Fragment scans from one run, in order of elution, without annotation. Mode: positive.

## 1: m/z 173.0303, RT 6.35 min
peakList = [(78.9972, 32), (80.9927, 47), (97.0079, 68), (99.0034, 280), (104.0086, 55), (122.0194, 761), (126.9982, 36), (132.0038, 225), (150.0144, 1000), (173.0304, 28)]

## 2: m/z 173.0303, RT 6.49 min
peakList = [(80.9927, 60), (97.0075, 46), (99.0035, 299), (100.1124, 28), (104.0087, 55), (108.9879, 27), (122.0195, 715), (126.9985, 34), (132.0038, 226), (150.0145, 1000)]

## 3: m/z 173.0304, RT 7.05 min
peakList = [(80.9929, 63), (97.0078, 57), (99.0035, 310), (104.0087, 72), (108.9879, 26), (122.0195, 745), (126.9985, 29), (132.0037, 217), (150.0145, 1000), (173.0308, 32)]

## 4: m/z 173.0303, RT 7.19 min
peakList = [(78.9973, 28), (80.9927, 60), (97.0077, 65), (99.0035, 286), (104.0089, 71), (122.0195, 798), (126.9984, 32), (132.0038, 236), (150.0144, 1000), (173.0300, 31)]

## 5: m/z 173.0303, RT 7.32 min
peakList = [(78.9973, 29), (80.9928, 65), (97.0080, 61), (99.0035, 270), (104.0089, 71), (122.0196, 721), (126.9986, 34), (132.0039, 242), (150.0146, 1000), (173.0306, 32)]

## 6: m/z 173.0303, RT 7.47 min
peakList = [(78.9973, 27), (80.9927, 69), (97.0079, 65), (99.0035, 299), (104.0087, 60), (122.0195, 775), (126.9986, 35), (132.0039, 208), (150.0145, 1000), (173.0305, 24)]

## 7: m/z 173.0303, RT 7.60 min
peakList = [(78.9973, 25), (80.9929, 50), (97.0079, 66), (99.0035, 253), (104.0088, 66), (108.9879, 15), (122.0195, 744), (132.0039, 195), (150.0145, 1000), (173.0309, 35)]

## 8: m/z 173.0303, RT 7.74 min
peakList = [(78.9972, 32), (80.9930, 52), (97.0078, 58), (99.0035, 255), (104.0088, 76), (122.0195, 729), (126.9983, 30), (132.0037, 244), (150.0145, 1000), (173.0305, 27)]

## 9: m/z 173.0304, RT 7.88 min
peakList = [(78.9972, 30), (80.9928, 68), (97.0078, 50), (99.0035, 302), (104.0088, 85), (122.0196, 782), (126.9987, 34), (132.0038, 225), (150.0145, 1000), (173.0306, 30)]

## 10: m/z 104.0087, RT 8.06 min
peakList = [(60.0811, 32), (60.9581, 1000), (61.0401, 38), (63.0041, 36), (72.0093, 167), (78.9973, 66), (81.0146, 334), (90.0199, 126), (97.0079, 431), (99.0034, 187)]

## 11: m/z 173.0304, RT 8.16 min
peakList = [(78.9973, 31), (80.9928, 67), (97.0080, 78), (99.0035, 290), (104.0086, 59), (122.0195, 737), (126.9982, 33), (132.0038, 212), (150.0145, 1000), (173.0306, 25)]

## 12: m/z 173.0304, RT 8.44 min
peakList = [(78.9974, 26), (80.9927, 61), (97.0080, 66), (99.0035, 284), (104.0088, 77), (122.0195, 771), (126.9985, 42), (132.0039, 219), (150.0145, 1000), (173.0308, 27)]

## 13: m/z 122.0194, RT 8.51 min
peakList = [(56.9653, 243), (60.9869, 95), (70.0128, 58), (78.9972, 140), (79.0181, 266), (80.9927, 50), (88.0233, 116), (97.0079, 126), (99.0032, 48), (122.0195, 1000)]

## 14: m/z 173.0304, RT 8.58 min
peakList = [(80.9929, 60), (97.0081, 69), (99.0036, 292), (100.1122, 15), (104.0087, 54), (122.0196, 766), (126.9984, 39), (132.0039, 236), (150.0145, 1000), (173.0302, 32)]

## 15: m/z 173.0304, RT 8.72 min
peakList = [(80.9928, 53), (97.0079, 53), (99.0035, 275), (104.0087, 75), (122.0195, 700), (126.9984, 35), (132.0037, 228), (149.9799, 27), (150.0145, 1000), (173.0303, 27)]

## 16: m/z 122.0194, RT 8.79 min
peakList = [(56.9652, 398), (60.9869, 149), (70.0129, 149), (78.9972, 152), (79.0181, 412), (80.9929, 110), (88.0233, 151), (97.0078, 214), (99.0034, 59), (122.0195, 1000)]

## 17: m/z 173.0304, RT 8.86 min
peakList = [(80.9927, 56), (97.0079, 55), (99.0035, 279), (104.0086, 66), (108.9878, 27), (122.0195, 777), (126.9982, 37), (132.0038, 224), (150.0145, 1000), (173.0306, 32)]

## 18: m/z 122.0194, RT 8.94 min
peakList = [(56.9653, 298), (60.9869, 102), (70.0128, 133), (78.9973, 144), (79.0181, 407), (80.9929, 56), (88.0233, 164), (97.0081, 148), (99.0036, 96), (122.0195, 1000)]

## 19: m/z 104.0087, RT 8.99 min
peakList = [(58.0655, 30), (60.0811, 43), (60.9581, 1000), (72.0091, 212), (78.9683, 40), (78.9971, 55), (81.0145, 305), (90.0199, 167), (97.0078, 433), (99.0033, 145)]

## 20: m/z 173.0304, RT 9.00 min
peakList = [(78.9972, 31), (80.9927, 60), (97.0077, 58), (99.0035, 282), (104.0088, 64), (122.0195, 748), (126.9984, 34), (132.0038, 260), (150.0145, 1000), (173.0303, 31)]

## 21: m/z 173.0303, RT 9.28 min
peakList = [(80.9929, 55), (97.0079, 55), (99.0035, 276), (100.1123, 30), (104.0087, 70), (122.0195, 799), (126.9982, 36), (132.0038, 225), (150.0145, 1000), (173.0302, 27)]

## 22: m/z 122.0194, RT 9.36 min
peakList = [(56.9653, 258), (70.0129, 97), (78.9973, 73), (79.0181, 443), (80.9931, 32), (88.0234, 126), (97.0079, 303), (99.0036, 141), (104.0088, 38), (122.0195, 1000)]

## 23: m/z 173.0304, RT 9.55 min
peakList = [(80.9928, 59), (97.0077, 56), (99.0036, 289), (100.1123, 31), (104.0088, 50), (122.0196, 759), (126.9985, 32), (132.0038, 205), (150.0146, 1000), (173.0303, 27)]

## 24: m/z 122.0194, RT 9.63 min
peakList = [(56.9652, 305), (60.9868, 43), (70.0128, 133), (78.9973, 88), (79.0181, 457), (88.0234, 147), (97.0078, 302), (99.0035, 157), (104.0087, 44), (122.0195, 1000)]

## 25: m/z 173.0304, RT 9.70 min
peakList = [(78.9975, 16), (80.9929, 59), (97.0081, 52), (99.0035, 324), (104.0086, 67), (108.9882, 31), (122.0195, 801), (126.9985, 34), (132.0038, 244), (150.0145, 1000)]

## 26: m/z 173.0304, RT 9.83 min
peakList = [(78.9973, 15), (80.9929, 54), (97.0078, 62), (99.0036, 308), (100.1121, 27), (104.0088, 62), (122.0195, 780), (126.9982, 49), (132.0038, 261), (150.0145, 1000)]

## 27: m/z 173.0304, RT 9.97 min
peakList = [(78.9972, 33), (80.9930, 60), (97.0079, 81), (99.0035, 327), (104.0090, 69), (122.0196, 765), (126.9985, 43), (132.0038, 217), (150.0146, 1000), (173.0297, 22)]

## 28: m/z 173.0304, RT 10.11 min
peakList = [(78.9972, 30), (80.9929, 59), (97.0079, 58), (99.0036, 259), (104.0087, 48), (108.9880, 30), (122.0196, 704), (126.9984, 35), (132.0038, 215), (150.0145, 1000)]

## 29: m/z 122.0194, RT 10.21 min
peakList = [(56.9653, 287), (60.9869, 36), (70.0128, 133), (78.9973, 94), (79.0181, 457), (80.9928, 47), (88.0234, 162), (97.0079, 298), (99.0035, 162), (122.0195, 1000)]

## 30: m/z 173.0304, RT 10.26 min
peakList = [(80.9927, 55), (97.0077, 59), (99.0035, 282), (104.0087, 60), (108.9879, 14), (122.0195, 704), (126.9985, 32), (132.0039, 236), (150.0145, 1000), (173.0304, 27)]

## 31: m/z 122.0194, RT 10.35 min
peakList = [(56.9653, 228), (70.0128, 108), (78.9973, 86), (79.0181, 468), (80.9929, 49), (88.0234, 141), (97.0079, 305), (99.0035, 153), (104.0089, 45), (122.0195, 1000)]

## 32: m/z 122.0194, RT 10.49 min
peakList = [(56.9653, 229), (70.0128, 137), (78.9973, 88), (79.0181, 445), (80.9930, 33), (88.0234, 159), (97.0079, 297), (99.0034, 140), (104.0090, 39), (122.0195, 1000)]

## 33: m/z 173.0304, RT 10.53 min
peakList = [(78.9970, 16), (80.9927, 59), (97.0079, 69), (99.0035, 315), (104.0088, 75), (122.0195, 746), (126.9983, 36), (132.0038, 247), (150.0145, 1000), (173.0301, 35)]

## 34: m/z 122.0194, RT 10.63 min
peakList = [(56.9652, 231), (60.9868, 37), (70.0128, 137), (78.9972, 83), (79.0181, 436), (88.0234, 169), (97.0078, 317), (99.0035, 159), (104.0090, 38), (122.0195, 1000)]

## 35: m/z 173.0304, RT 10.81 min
peakList = [(78.9972, 29), (80.9928, 59), (97.0078, 51), (99.0035, 269), (104.0088, 71), (122.0195, 738), (126.9982, 36), (132.0039, 224), (150.0145, 1000), (173.0299, 45)]

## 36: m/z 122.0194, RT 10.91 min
peakList = [(56.9653, 273), (70.0128, 116), (78.9973, 91), (79.0181, 440), (80.9931, 36), (88.0234, 159), (97.0079, 324), (99.0035, 171), (104.0088, 34), (122.0195, 1000)]

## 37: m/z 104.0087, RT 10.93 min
peakList = [(58.0656, 45), (59.0864, 31), (60.0812, 42), (60.9581, 1000), (72.0092, 156), (78.9973, 51), (81.0146, 445), (90.0200, 131), (97.0080, 419), (99.0034, 165)]

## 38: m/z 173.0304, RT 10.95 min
peakList = [(60.9869, 26), (80.9927, 82), (97.0080, 66), (99.0035, 293), (104.0089, 74), (122.0195, 755), (126.9983, 28), (132.0037, 220), (150.0145, 1000), (173.0305, 28)]

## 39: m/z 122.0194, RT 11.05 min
peakList = [(56.9653, 267), (70.0128, 129), (78.9973, 77), (79.0181, 437), (80.9929, 34), (88.0234, 137), (97.0078, 317), (99.0035, 142), (104.0087, 41), (122.0195, 1000)]

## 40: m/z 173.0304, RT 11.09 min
peakList = [(80.9929, 57), (97.0079, 64), (99.0035, 315), (104.0089, 67), (122.0195, 774), (125.9617, 14), (126.9985, 39), (132.0038, 236), (150.0145, 1000), (173.0306, 28)]

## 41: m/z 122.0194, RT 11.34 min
peakList = [(56.9653, 280), (70.0128, 107), (78.9972, 73), (79.0181, 398), (80.9931, 38), (88.0233, 160), (97.0078, 291), (99.0035, 160), (104.0089, 36), (122.0195, 1000)]

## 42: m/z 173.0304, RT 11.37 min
peakList = [(78.9974, 27), (80.9928, 64), (97.0080, 52), (99.0036, 288), (104.0086, 59), (122.0195, 766), (126.9985, 34), (132.0038, 236), (149.9800, 26), (150.0145, 1000)]

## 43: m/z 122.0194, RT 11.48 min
peakList = [(56.9653, 248), (60.9870, 39), (70.0127, 137), (78.9972, 93), (79.0181, 448), (88.0234, 141), (97.0079, 344), (99.0034, 162), (104.0090, 42), (122.0195, 1000)]

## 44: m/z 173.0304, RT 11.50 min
peakList = [(78.9973, 26), (80.9930, 57), (97.0078, 64), (99.0036, 282), (104.0088, 65), (122.0195, 740), (126.9983, 38), (132.0039, 240), (150.0146, 1000), (173.0303, 36)]

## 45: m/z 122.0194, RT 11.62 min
peakList = [(56.9653, 294), (70.0128, 143), (78.9973, 82), (79.0181, 557), (80.9930, 33), (88.0234, 177), (97.0078, 290), (99.0035, 154), (104.0089, 47), (122.0195, 1000)]

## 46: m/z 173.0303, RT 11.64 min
peakList = [(78.9972, 28), (80.9929, 52), (97.0080, 58), (99.0035, 275), (104.0086, 62), (122.0195, 773), (126.9984, 27), (132.0037, 210), (150.0145, 1000), (173.0304, 45)]

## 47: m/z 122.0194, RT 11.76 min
peakList = [(56.9653, 341), (60.9869, 94), (70.0127, 135), (78.9972, 155), (79.0181, 536), (80.9927, 41), (88.0234, 202), (97.0079, 151), (99.0033, 154), (122.0194, 1000)]

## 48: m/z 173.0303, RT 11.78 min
peakList = [(78.9973, 33), (80.9927, 61), (97.0078, 62), (99.0035, 285), (104.0086, 55), (122.0195, 762), (126.9983, 35), (132.0038, 239), (150.0145, 1000), (173.0303, 34)]

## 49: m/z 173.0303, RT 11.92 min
peakList = [(80.9928, 69), (97.0077, 70), (99.0035, 310), (100.1123, 26), (104.0086, 65), (122.0195, 834), (126.9983, 32), (132.0037, 233), (150.0144, 1000), (173.0308, 33)]

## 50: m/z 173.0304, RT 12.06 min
peakList = [(80.9928, 51), (97.0078, 60), (99.0034, 285), (100.1123, 25), (104.0087, 60), (122.0195, 750), (126.9983, 37), (132.0037, 246), (150.0144, 1000), (173.0305, 37)]

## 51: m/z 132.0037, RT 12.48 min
peakList = [(72.9373, 155), (80.9930, 49), (90.9478, 246), (97.0079, 179), (99.0035, 584), (104.0089, 34), (108.9583, 40), (113.9636, 32), (122.0194, 1000), (126.9982, 87)]

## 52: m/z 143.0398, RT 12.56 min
peakList = [(56.9652, 299), (61.0075, 51), (70.0128, 298), (78.9974, 61), (79.0181, 1000), (88.0233, 334), (97.0079, 150), (100.1125, 47), (114.1154, 145), (120.0239, 311)]

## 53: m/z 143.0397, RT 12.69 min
peakList = [(56.9653, 296), (61.0076, 49), (70.0128, 310), (78.9973, 53), (79.0181, 1000), (85.0762, 45), (88.0234, 349), (97.0079, 151), (114.1154, 145), (120.0238, 316)]

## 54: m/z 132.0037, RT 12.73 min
peakList = [(72.9372, 121), (78.9971, 106), (80.9931, 51), (90.9479, 194), (97.0078, 227), (99.0035, 570), (108.9585, 43), (113.9638, 95), (122.0195, 1000), (126.9983, 50)]

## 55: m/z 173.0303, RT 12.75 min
peakList = [(78.9971, 20), (80.9927, 59), (97.0078, 65), (99.0035, 274), (104.0087, 59), (122.0195, 749), (126.9984, 23), (132.0038, 223), (150.0145, 1000), (173.0303, 36)]

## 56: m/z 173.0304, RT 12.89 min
peakList = [(78.9972, 30), (80.9928, 57), (97.0079, 69), (99.0036, 296), (104.0088, 64), (122.0195, 803), (126.9981, 42), (132.0038, 217), (150.0146, 1000), (173.0307, 46)]

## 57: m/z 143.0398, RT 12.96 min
peakList = [(56.9652, 346), (60.9869, 46), (70.0129, 392), (72.0809, 38), (78.9972, 95), (79.0181, 1000), (88.0235, 267), (97.0079, 120), (114.1156, 155), (120.0239, 388)]

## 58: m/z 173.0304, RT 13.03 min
peakList = [(78.9973, 25), (80.9928, 59), (97.0078, 63), (99.0035, 312), (104.0088, 80), (122.0195, 757), (126.9983, 41), (132.0038, 232), (150.0145, 1000), (173.0306, 44)]

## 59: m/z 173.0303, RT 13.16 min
peakList = [(78.9972, 31), (80.9928, 60), (97.0080, 77), (99.0035, 289), (104.0087, 72), (122.0195, 792), (126.9984, 36), (132.0038, 236), (150.0145, 1000), (173.0305, 42)]

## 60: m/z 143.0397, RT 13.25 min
peakList = [(56.9653, 302), (61.0076, 54), (70.0128, 332), (78.9974, 56), (79.0181, 1000), (88.0234, 357), (97.0078, 124), (100.1124, 48), (114.1154, 124), (120.0238, 286)]

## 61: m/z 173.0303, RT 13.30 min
peakList = [(80.9929, 50), (97.0080, 65), (99.0035, 290), (100.1121, 21), (104.0088, 66), (122.0195, 762), (126.9984, 34), (132.0038, 225), (150.0145, 1000), (173.0301, 48)]

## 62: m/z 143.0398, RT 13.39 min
peakList = [(56.9652, 312), (61.0075, 56), (70.0128, 316), (78.9972, 51), (79.0181, 1000), (88.0234, 329), (97.0078, 109), (100.1124, 35), (114.1154, 112), (120.0238, 241)]

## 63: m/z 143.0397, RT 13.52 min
peakList = [(56.9652, 304), (61.0076, 57), (70.0127, 333), (78.9971, 53), (79.0181, 1000), (88.0234, 354), (97.0079, 99), (100.1123, 37), (114.1154, 117), (120.0238, 271)]

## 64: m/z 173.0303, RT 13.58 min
peakList = [(78.9971, 26), (80.9929, 63), (97.0078, 53), (99.0035, 288), (104.0087, 84), (122.0195, 751), (126.9986, 46), (132.0038, 222), (150.0144, 1000), (173.0306, 39)]

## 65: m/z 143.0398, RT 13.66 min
peakList = [(56.9653, 253), (61.0075, 49), (70.0128, 331), (78.9972, 38), (79.0181, 1000), (85.0762, 28), (88.0234, 302), (97.0078, 92), (114.1154, 87), (120.0239, 199)]

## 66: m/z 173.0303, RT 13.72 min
peakList = [(78.9972, 24), (80.9928, 41), (97.0079, 57), (99.0035, 277), (104.0087, 53), (122.0195, 739), (126.9985, 32), (132.0039, 211), (150.0145, 1000), (173.0305, 35)]

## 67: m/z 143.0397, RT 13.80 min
peakList = [(56.9652, 308), (61.0075, 53), (70.0128, 313), (78.9973, 38), (79.0181, 1000), (85.0762, 33), (88.0234, 321), (97.0078, 93), (114.1154, 96), (120.0238, 203)]

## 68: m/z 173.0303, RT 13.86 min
peakList = [(78.9972, 28), (80.9928, 60), (97.0078, 55), (99.0034, 265), (104.0087, 72), (122.0195, 743), (126.9984, 35), (132.0038, 231), (150.0145, 1000), (173.0307, 39)]

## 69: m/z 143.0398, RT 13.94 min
peakList = [(56.9653, 263), (61.0075, 40), (70.0128, 301), (78.9974, 35), (79.0181, 1000), (85.0763, 28), (88.0234, 284), (97.0079, 94), (114.1154, 91), (120.0239, 191)]

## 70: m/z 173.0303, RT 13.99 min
peakList = [(78.9971, 35), (80.9927, 71), (97.0079, 71), (99.0035, 286), (104.0087, 68), (122.0194, 765), (126.9980, 42), (132.0038, 200), (150.0144, 1000), (173.0306, 49)]

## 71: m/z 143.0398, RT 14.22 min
peakList = [(56.9652, 318), (60.9581, 27), (61.0075, 52), (70.0128, 345), (79.0181, 1000), (88.0233, 333), (97.0078, 80), (100.1125, 32), (114.1154, 92), (120.0238, 193)]

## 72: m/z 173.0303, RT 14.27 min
peakList = [(78.9971, 27), (80.9929, 57), (97.0078, 62), (99.0035, 271), (104.0088, 66), (122.0195, 743), (126.9981, 37), (132.0038, 235), (150.0144, 1000), (173.0304, 45)]

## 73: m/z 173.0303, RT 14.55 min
peakList = [(78.9972, 26), (80.9927, 61), (97.0078, 63), (99.0035, 276), (104.0087, 77), (122.0195, 796), (126.9984, 30), (132.0038, 245), (150.0144, 1000), (173.0303, 45)]

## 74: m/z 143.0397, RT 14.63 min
peakList = [(56.9652, 303), (61.0075, 57), (70.0128, 326), (78.9975, 26), (79.0181, 1000), (88.0234, 290), (97.0078, 74), (100.1122, 30), (114.1153, 84), (120.0239, 167)]

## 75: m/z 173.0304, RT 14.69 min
peakList = [(80.9927, 63), (97.0079, 56), (99.0035, 295), (104.0087, 68), (108.9882, 25), (122.0195, 731), (126.9985, 41), (132.0038, 232), (150.0145, 1000), (173.0301, 44)]

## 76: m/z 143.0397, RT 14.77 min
peakList = [(56.9652, 403), (61.0076, 71), (70.0128, 454), (78.9973, 74), (79.0181, 1000), (88.0233, 297), (97.0078, 69), (100.1123, 45), (114.1153, 97), (120.0239, 241)]

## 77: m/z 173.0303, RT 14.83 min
peakList = [(80.9929, 55), (97.0078, 63), (99.0035, 301), (104.0086, 86), (122.0195, 761), (126.9985, 34), (132.0038, 214), (145.0352, 27), (150.0144, 1000), (173.0311, 46)]

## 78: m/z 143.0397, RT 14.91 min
peakList = [(56.9652, 304), (61.0076, 59), (70.0128, 342), (78.9972, 27), (79.0181, 1000), (85.0763, 27), (88.0234, 304), (97.0078, 67), (114.1154, 84), (120.0238, 148)]

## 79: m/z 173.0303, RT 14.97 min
peakList = [(80.9926, 55), (97.0078, 65), (99.0035, 270), (104.0089, 67), (122.0195, 729), (126.9983, 29), (132.0038, 250), (145.0357, 12), (150.0145, 1000), (173.0302, 50)]

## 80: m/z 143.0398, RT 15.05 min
peakList = [(56.9653, 394), (61.0076, 84), (70.0128, 438), (78.9971, 44), (79.0181, 1000), (88.0234, 356), (97.0076, 23), (100.1123, 24), (114.1154, 88), (120.0238, 184)]

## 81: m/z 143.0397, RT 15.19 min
peakList = [(56.9652, 276), (61.0075, 58), (70.0128, 374), (79.0181, 1000), (85.0763, 21), (88.0234, 238), (97.0078, 45), (100.1122, 27), (114.1154, 65), (120.0239, 107)]

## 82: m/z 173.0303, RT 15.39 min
peakList = [(80.9929, 67), (97.0079, 71), (99.0035, 295), (104.0087, 65), (122.0195, 830), (126.9983, 31), (132.0038, 236), (145.0346, 26), (150.0145, 1000), (173.0303, 67)]

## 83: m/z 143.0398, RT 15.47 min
peakList = [(56.9653, 434), (61.0076, 70), (70.0128, 431), (79.0181, 1000), (85.0761, 12), (88.0234, 315), (97.0079, 15), (100.1123, 13), (114.1154, 75), (120.0242, 93)]

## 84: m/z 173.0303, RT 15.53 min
peakList = [(80.9927, 53), (97.0079, 59), (99.0035, 290), (100.1122, 30), (104.0089, 72), (122.0195, 829), (126.9984, 41), (132.0038, 229), (150.0144, 1000), (173.0303, 57)]

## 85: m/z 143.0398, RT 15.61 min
peakList = [(56.9652, 358), (60.9580, 10), (61.0077, 73), (70.0128, 443), (79.0181, 1000), (88.0234, 300), (97.0078, 11), (100.1122, 34), (114.1156, 59), (120.0242, 58)]

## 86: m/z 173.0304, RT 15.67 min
peakList = [(80.9929, 67), (97.0078, 57), (99.0035, 309), (100.1121, 47), (104.0092, 66), (122.0195, 785), (126.9986, 45), (132.0038, 212), (150.0145, 1000), (173.0308, 57)]

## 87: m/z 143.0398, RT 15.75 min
peakList = [(56.9653, 370), (61.0075, 72), (70.0128, 437), (78.9974, 12), (79.0181, 1000), (85.0760, 11), (88.0234, 302), (100.1121, 28), (114.1153, 47), (120.0238, 45)]

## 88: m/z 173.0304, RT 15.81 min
peakList = [(78.9973, 34), (80.9928, 64), (97.0079, 60), (99.0035, 291), (104.0089, 86), (122.0195, 773), (126.9985, 33), (132.0037, 239), (150.0145, 1000), (173.0306, 69)]

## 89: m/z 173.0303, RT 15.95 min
peakList = [(80.9928, 55), (97.0077, 66), (99.0035, 259), (104.0088, 77), (122.0195, 755), (126.9983, 33), (132.0038, 229), (145.0350, 36), (150.0145, 1000), (173.0301, 70)]

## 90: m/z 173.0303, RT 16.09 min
peakList = [(80.9929, 46), (97.0077, 56), (99.0034, 298), (100.1121, 36), (104.0087, 74), (122.0195, 780), (132.0038, 236), (145.0354, 45), (150.0144, 1000), (173.0305, 101)]

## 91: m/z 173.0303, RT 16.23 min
peakList = [(52.9709, 35), (53.9114, 39), (80.9930, 85), (99.0032, 172), (104.0088, 84), (122.0196, 567), (132.0038, 217), (150.0143, 1000)]

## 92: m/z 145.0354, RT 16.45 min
peakList = [(62.9294, 56), (78.9973, 64), (81.0145, 82), (97.0078, 163), (99.0035, 86), (100.1123, 91), (104.0088, 50), (121.9664, 115), (122.0195, 1000), (145.0354, 79)]

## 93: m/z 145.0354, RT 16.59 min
peakList = [(62.9294, 119), (78.9973, 64), (81.0145, 58), (97.0079, 188), (99.0035, 61), (100.1123, 144), (104.0086, 52), (121.9664, 248), (122.0195, 1000), (145.0357, 78)]

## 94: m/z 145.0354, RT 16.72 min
peakList = [(62.9294, 274), (78.9971, 49), (81.0146, 104), (97.0079, 175), (99.0035, 80), (100.1123, 159), (104.0088, 50), (121.9664, 542), (122.0195, 1000), (145.0356, 107)]

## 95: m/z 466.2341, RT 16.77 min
peakList = [(86.0603, 158), (152.0585, 100), (165.0643, 89), (170.0687, 157), (212.0710, 130), (380.1607, 78), (397.1649, 702), (398.1710, 88), (448.2234, 1000), (466.2311, 678)]

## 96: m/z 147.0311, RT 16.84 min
peakList = [(64.9276, 58), (78.9973, 26), (97.0079, 82), (99.0034, 49), (106.0042, 26), (122.0193, 24), (123.9647, 106), (124.0152, 1000), (142.0259, 140), (147.0313, 138)]

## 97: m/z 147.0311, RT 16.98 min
peakList = [(64.9275, 93), (78.9970, 36), (97.0078, 70), (99.0035, 36), (106.0046, 29), (122.0193, 30), (123.9646, 161), (124.0152, 1000), (142.0258, 146), (147.0312, 126)]

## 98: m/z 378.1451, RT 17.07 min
peakList = [(80.9812, 26), (80.9862, 29), (107.0983, 28), (176.0343, 136), (266.0674, 109), (267.7020, 29), (309.0856, 52), (334.9340, 29), (378.1454, 1000)]

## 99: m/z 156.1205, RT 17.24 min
peakList = [(52.9850, 22), (59.0315, 184), (62.9753, 23), (75.0262, 40), (77.0419, 246), (87.0627, 99), (93.0367, 30), (105.0733, 1000), (130.0949, 25), (133.1047, 272)]

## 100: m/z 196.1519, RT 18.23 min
peakList = [(61.0108, 250), (73.0470, 244), (75.0264, 70), (79.0212, 51), (81.0701, 190), (91.0576, 1000), (105.0732, 126), (107.0527, 95), (173.1360, 744), (196.1523, 148)]

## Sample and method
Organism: Camellia sinensis
Acquired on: Thermo Q-Exactive Focus
Preparation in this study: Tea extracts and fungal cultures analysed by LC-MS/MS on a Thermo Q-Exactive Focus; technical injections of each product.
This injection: material: dark tea leaves
Data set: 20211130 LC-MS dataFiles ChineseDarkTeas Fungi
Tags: Chinese dark teas, fungi
